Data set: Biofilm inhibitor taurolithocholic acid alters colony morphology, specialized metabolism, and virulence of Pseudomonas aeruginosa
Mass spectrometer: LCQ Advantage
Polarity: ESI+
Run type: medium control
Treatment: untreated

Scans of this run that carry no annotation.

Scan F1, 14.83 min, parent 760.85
267.42 9
280.86 9
282.84 11
298.44 78
299.54 37
300.51 62
356.65 13
358.31 11
360.35 11
428.68 13
429.61 12
430.83 59
502.73 42
503.74 67
504.68 100
505.69 27
742.63 30
759.21 29

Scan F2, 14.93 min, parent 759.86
266.67 9
280.83 6
298.50 100
299.47 35
300.50 23
354.73 9
358.18 12
359.59 13
428.73 32
429.79 36
430.66 19
502.31 15
502.92 47
503.75 56
504.67 33
741.58 21
742.32 7
760.03 19

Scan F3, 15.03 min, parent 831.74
250.81 3
266.71 9
268.77 7
282.70 3
284.60 21
298.28 35
354.70 100
358.35 6
368.46 6
385.97 3
386.68 7
428.80 23
502.60 23
699.89 3
705.01 4
712.61 4
740.70 15
785.84 6

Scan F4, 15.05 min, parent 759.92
266.89 15
280.80 13
282.02 9
282.83 8
298.50 99
299.49 64
300.40 25
358.49 19
359.29 13
428.72 31
429.78 43
430.76 29
502.79 52
503.75 100
504.72 39
741.63 12
758.20 15
759.87 10

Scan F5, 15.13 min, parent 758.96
267.63 5
280.83 14
282.31 6
284.56 5
298.48 100
299.42 33
355.86 8
358.47 17
359.51 5
415.76 4
428.71 59
429.75 26
502.74 95
503.72 43
740.61 16
741.51 5
757.20 15
758.82 12

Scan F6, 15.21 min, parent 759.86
280.76 10
281.89 8
282.72 6
298.50 100
299.55 43
300.47 18
354.88 10
355.87 8
358.45 14
359.56 18
428.81 36
429.66 22
430.65 16
502.68 47
503.73 98
504.63 26
741.62 17
759.84 9

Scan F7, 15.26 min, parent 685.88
342.02 4
354.85 11
355.87 6
356.70 4
358.52 16
359.59 10
360.42 14
428.75 90
429.80 100
430.80 78
444.53 4
445.55 9
448.52 3
461.69 6
667.21 4
668.15 5
683.95 16
685.81 18

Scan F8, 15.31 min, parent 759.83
266.78 11
280.87 20
282.88 9
298.45 97
299.52 46
300.53 27
354.84 7
357.02 7
358.35 28
359.53 18
428.83 43
429.80 50
430.74 23
502.82 72
503.76 100
504.74 35
741.53 15
759.78 8

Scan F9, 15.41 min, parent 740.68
325.93 58
332.97 42
584.22 59
607.99 78
611.60 13
691.79 100

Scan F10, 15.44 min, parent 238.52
114.69 3
137.98 5
140.83 2
150.34 3
162.77 10
163.99 2
179.69 3
182.63 2
191.90 2
192.76 4
205.31 10
209.16 2
210.70 2
220.67 30
221.98 3
222.60 2
223.41 100
238.76 40

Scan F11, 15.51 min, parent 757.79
264.47 6
265.13 4
266.70 3
280.86 5
282.29 10
298.35 100
312.32 4
316.41 3
356.12 6
358.42 14
369.46 2
370.36 3
414.84 29
428.73 53
501.89 4
502.69 82
682.01 3
758.03 4

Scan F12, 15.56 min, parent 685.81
284.72 3
286.67 6
342.96 3
354.69 10
355.75 3
356.82 4
357.97 4
358.67 16
359.57 5
360.41 9
428.78 62
429.75 100
430.77 61
445.69 4
462.50 3
579.85 3
667.83 7
685.92 27

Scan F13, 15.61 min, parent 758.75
266.87 6
280.81 15
282.05 4
297.80 8
298.51 93
299.41 17
312.45 6
354.71 5
358.16 17
358.83 4
359.57 3
414.87 4
428.77 41
429.82 7
502.73 100
503.70 19
518.56 5
740.56 15

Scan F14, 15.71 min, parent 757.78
238.50 5
266.76 7
280.90 8
282.49 4
296.67 7
298.36 100
340.89 5
342.50 12
344.40 5
354.64 16
358.44 25
414.74 9
428.71 48
502.62 76
518.72 3
564.00 4
740.39 5
757.84 9

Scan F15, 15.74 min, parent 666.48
367.99 34
571.77 11
593.43 67
594.17 100
610.00 36
633.68 37
647.13 75
648.06 21

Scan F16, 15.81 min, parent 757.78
254.79 3
266.63 4
280.70 8
282.59 4
284.53 4
298.37 100
342.14 3
354.86 12
358.36 18
367.85 2
414.74 11
428.76 30
502.19 10
502.85 39
519.57 2
638.86 2
748.53 4
757.87 6

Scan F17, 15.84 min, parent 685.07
284.63 9
298.37 3
354.64 9
355.53 11
358.31 14
359.34 13
372.51 8
428.80 100
429.77 91
444.69 6
445.36 4
446.02 3
447.20 6
571.93 3
624.87 2
666.38 4
667.48 2
684.82 44

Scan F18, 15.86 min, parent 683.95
266.86 2
268.85 1
298.54 3
352.93 2
354.72 17
357.81 5
358.54 24
414.82 2
428.72 100
444.22 1
445.23 2
446.36 5
460.47 1
541.90 6
650.91 1
666.45 6
683.86 23

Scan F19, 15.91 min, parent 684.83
238.84 2
282.02 2
297.20 2
354.85 8
356.03 1
358.44 15
359.48 4
370.81 4
428.76 100
429.74 33
444.69 5
666.60 5
682.88 2
685.03 4

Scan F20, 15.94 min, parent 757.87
266.80 5
280.84 12
282.34 9
296.91 4
297.87 31
298.52 100
312.33 3
344.00 4
354.78 13
358.42 28
414.55 15
428.73 33
502.06 8
502.71 45
518.55 3
520.62 3
740.37 9
757.71 6

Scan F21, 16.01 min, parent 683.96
222.30 1
238.64 3
266.77 3
284.39 2
340.63 1
354.78 12
358.32 28
372.51 1
428.70 100
444.66 3
446.39 3
460.25 3
575.99 1
650.61 3
666.44 1
683.86 42

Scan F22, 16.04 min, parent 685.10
284.45 3
294.35 2
299.63 2
354.70 10
355.80 6
358.46 11
359.39 10
371.59 3
428.72 51
429.74 100
444.70 3
445.88 7
461.35 3
490.03 3
651.21 2
664.77 4
667.51 3
684.85 59

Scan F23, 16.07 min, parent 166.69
73.76 7
104.67 6
106.66 9
108.05 2
120.46 18
122.71 3
124.86 2
128.39 5
134.63 8
145.38 2
147.70 1
148.73 33
149.60 6
152.46 4
164.66 5
166.82 100

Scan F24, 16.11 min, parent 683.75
224.63 1
284.75 6
298.45 6
325.34 3
340.82 5
344.51 3
354.74 17
357.71 11
358.39 22
370.50 7
372.56 6
386.16 3
428.76 100
443.94 1
444.80 10
445.78 1
664.68 2
683.83 8

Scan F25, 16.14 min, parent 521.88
239.64 1
283.71 3
295.45 1
297.51 5
331.55 1
333.55 8
350.82 4
351.63 2
381.61 3
394.92 4
395.56 35
408.71 3
409.62 100
452.82 2
516.42 1
521.82 13

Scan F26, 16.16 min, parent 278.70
112.55 7
148.89 33
166.55 44
182.68 9
189.00 5
190.60 9
203.72 10
204.55 100
205.61 13
207.13 21
208.03 11
222.83 8
233.96 11
242.83 11
250.80 3
260.61 20
269.41 5
278.84 49

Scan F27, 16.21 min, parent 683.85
208.74 1
224.66 3
238.38 1
284.75 2
298.47 1
354.75 8
356.72 1
358.41 18
359.02 1
371.70 2
390.04 2
428.76 100
444.74 4
459.97 2
649.25 2
654.42 1
682.26 3
683.76 15

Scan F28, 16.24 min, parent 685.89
284.71 5
355.84 9
356.69 4
357.84 3
358.54 20
359.50 12
360.42 8
373.39 3
428.74 100
429.76 89
430.75 74
439.66 3
445.31 5
446.74 6
461.77 4
651.49 3
683.96 7
685.86 21

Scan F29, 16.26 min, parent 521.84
221.61 2
265.67 1
297.34 3
332.61 2
333.54 5
351.21 5
365.24 1
383.44 1
394.88 7
395.64 42
409.61 100
423.45 1
478.64 2
497.26 1
521.87 19

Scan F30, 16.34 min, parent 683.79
238.54 7
268.69 2
284.53 2
294.95 2
298.26 3
324.91 7
354.74 9
357.15 5
358.44 25
370.80 4
428.71 100
446.51 3
611.94 3
645.19 2
650.70 2
667.09 2
668.57 3
683.76 12

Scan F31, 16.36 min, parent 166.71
83.63 4
87.85 2
104.91 8
120.82 13
122.79 4
124.98 2
131.46 9
134.61 11
138.64 4
147.23 5
147.96 8
148.75 59
149.69 7
152.27 15
154.32 5
166.81 100

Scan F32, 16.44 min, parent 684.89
224.05 4
313.04 2
345.42 2
354.68 9
358.53 10
359.42 14
428.00 3
428.76 100
429.75 47
445.67 3
460.76 2
461.37 3
569.89 4
635.83 2
666.74 9
669.26 3
684.93 13

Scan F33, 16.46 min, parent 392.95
112.33 6
144.20 3
148.86 88
149.86 41
150.82 8
166.61 29
167.57 14
168.67 3
252.65 2
257.80 3
259.45 8
260.53 51
261.52 42
262.53 2
277.98 7
278.70 36
279.65 100
280.66 11

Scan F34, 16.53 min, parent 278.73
138.61 5
148.82 35
157.65 5
165.94 12
166.67 46
167.89 5
189.62 5
196.62 7
202.10 6
204.45 100
218.84 7
242.29 10
243.86 3
249.87 4
259.52 10
260.67 51
277.20 9
278.65 23

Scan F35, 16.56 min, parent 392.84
112.78 5
113.60 6
148.89 75
149.86 34
166.56 23
167.67 16
168.72 5
258.34 3
259.96 22
260.75 18
261.51 48
263.73 2
277.70 2
278.57 25
279.61 100
280.72 4
374.75 1
391.02 2

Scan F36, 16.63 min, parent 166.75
105.11 1
107.07 1
108.67 4
119.90 2
120.69 4
134.55 3
138.83 5
148.71 27
149.50 4
152.37 6
158.62 2
166.78 100

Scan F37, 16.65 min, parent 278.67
96.28 5
148.71 45
166.43 35
184.44 12
187.47 12
189.75 6
190.74 7
204.54 100
210.75 5
221.99 7
232.52 5
241.68 22
249.11 8
259.65 6
260.62 18
263.43 19
264.58 9
278.52 54

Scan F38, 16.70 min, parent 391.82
112.47 6
148.90 64
166.67 25
257.54 1
258.39 1
259.44 6
260.38 52
278.62 100
279.64 1

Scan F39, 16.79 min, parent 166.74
80.65 3
110.66 7
112.56 7
120.78 6
138.91 2
147.89 3
148.66 38
152.54 7
156.36 7
165.05 3
166.77 100

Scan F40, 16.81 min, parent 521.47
221.47 2
277.10 2
283.46 2
297.59 3
298.59 2
305.02 2
333.73 6
350.02 5
351.23 12
381.54 2
390.47 2
393.72 3
394.92 5
395.61 73
408.59 2
409.57 100
521.10 5
521.80 3

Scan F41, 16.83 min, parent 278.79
115.50 4
135.96 4
148.90 34
166.57 50
182.57 14
190.33 5
203.59 5
204.46 100
208.19 10
222.47 4
230.22 6
243.15 5
245.67 7
251.02 4
260.80 22
261.67 11
264.05 6
278.80 45

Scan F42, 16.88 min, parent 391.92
112.50 6
148.86 73
149.90 4
166.68 24
258.30 3
259.30 8
260.35 55
261.44 3
277.94 2
278.65 100
279.66 3

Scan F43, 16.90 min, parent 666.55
441.10 41
477.66 29
485.58 100
505.08 50
564.68 22
605.47 8
606.67 15
620.08 21
621.64 14
622.62 23
648.78 12
666.92 14

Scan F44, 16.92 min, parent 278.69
120.83 4
148.28 13
148.88 18
166.61 27
190.56 3
202.84 4
203.91 10
204.55 100
206.27 9
232.79 11
233.56 7
242.63 6
250.78 12
259.93 13
260.72 7
261.48 11
263.42 9
278.77 28

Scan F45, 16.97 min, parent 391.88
112.50 6
148.83 69
149.84 3
166.62 27
209.99 1
257.43 2
258.25 2
259.16 4
259.79 5
260.43 50
261.44 1
277.59 2
278.63 100
279.71 4
390.08 2

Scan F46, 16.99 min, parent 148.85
58.76 2
59.91 3
72.80 6
82.48 2
115.89 1
116.66 4
129.34 3
130.50 9
134.35 9
148.83 100

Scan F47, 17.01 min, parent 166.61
74.73 3
80.70 6
94.61 4
102.54 4
108.98 3
122.81 2
123.85 2
134.60 7
137.87 9
138.73 7
139.78 4
147.69 6
148.78 69
149.79 14
152.30 5
162.66 10
164.95 4
166.86 100

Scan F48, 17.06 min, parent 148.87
72.73 6
104.84 2
105.97 1
116.54 8
119.55 1
121.71 1
131.50 2
134.11 7
135.05 1
148.78 100

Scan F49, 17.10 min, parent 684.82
284.69 2
295.02 2
354.82 17
355.85 5
356.82 2
357.89 2
358.55 15
359.59 10
372.94 3
428.72 100
429.77 35
444.65 1
460.31 2
666.45 6
682.87 4
684.70 9

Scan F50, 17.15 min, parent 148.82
71.13 2
72.65 3
85.67 2
116.56 7
120.92 1
128.92 1
130.66 3
134.51 2
148.81 100

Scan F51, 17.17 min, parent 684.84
224.96 3
238.23 2
354.70 10
357.80 3
358.57 22
359.54 4
428.76 100
429.81 53
444.79 4
488.53 3
584.88 5
650.60 2
666.52 6
667.61 2
684.89 7

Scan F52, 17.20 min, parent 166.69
97.69 4
104.81 5
110.94 1
122.39 2
124.48 1
133.42 2
134.67 5
138.87 6
146.18 2
148.76 100
149.72 3
166.85 98

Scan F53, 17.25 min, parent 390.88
112.44 6
148.85 100
165.66 2
166.63 57
260.26 31
277.72 1
278.64 85

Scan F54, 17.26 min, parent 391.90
112.50 6
148.86 86
149.82 4
165.52 1
166.63 30
239.92 1
258.47 2
259.59 14
260.46 54
277.69 5
278.64 100
279.71 3
389.97 2

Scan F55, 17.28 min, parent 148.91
73.01 1
104.91 5
116.48 10
120.63 2
121.83 2
126.78 2
130.42 4
134.23 4
148.89 100

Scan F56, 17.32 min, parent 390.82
112.61 3
148.85 100
149.64 1
166.62 52
198.02 2
256.57 1
259.40 3
260.42 28
277.66 2
278.61 95

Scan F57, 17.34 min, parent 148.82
72.61 4
80.86 3
88.82 1
92.55 1
115.82 3
116.48 7
120.87 4
128.82 1
130.69 13
131.66 2
134.48 2
140.87 2
148.82 100

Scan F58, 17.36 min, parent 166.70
80.82 3
104.93 2
120.64 4
122.68 2
133.76 4
134.53 6
137.85 4
138.72 17
140.73 2
148.14 4
148.78 53
149.62 18
151.61 2
166.84 100

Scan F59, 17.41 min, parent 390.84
112.54 2
148.84 100
165.73 1
166.63 58
259.55 5
260.43 31
276.84 1
278.59 93

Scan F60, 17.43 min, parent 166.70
70.53 2
92.80 2
96.90 1
120.61 4
133.88 3
134.87 5
138.83 9
147.28 2
148.74 32
149.76 1
152.48 2
166.84 100
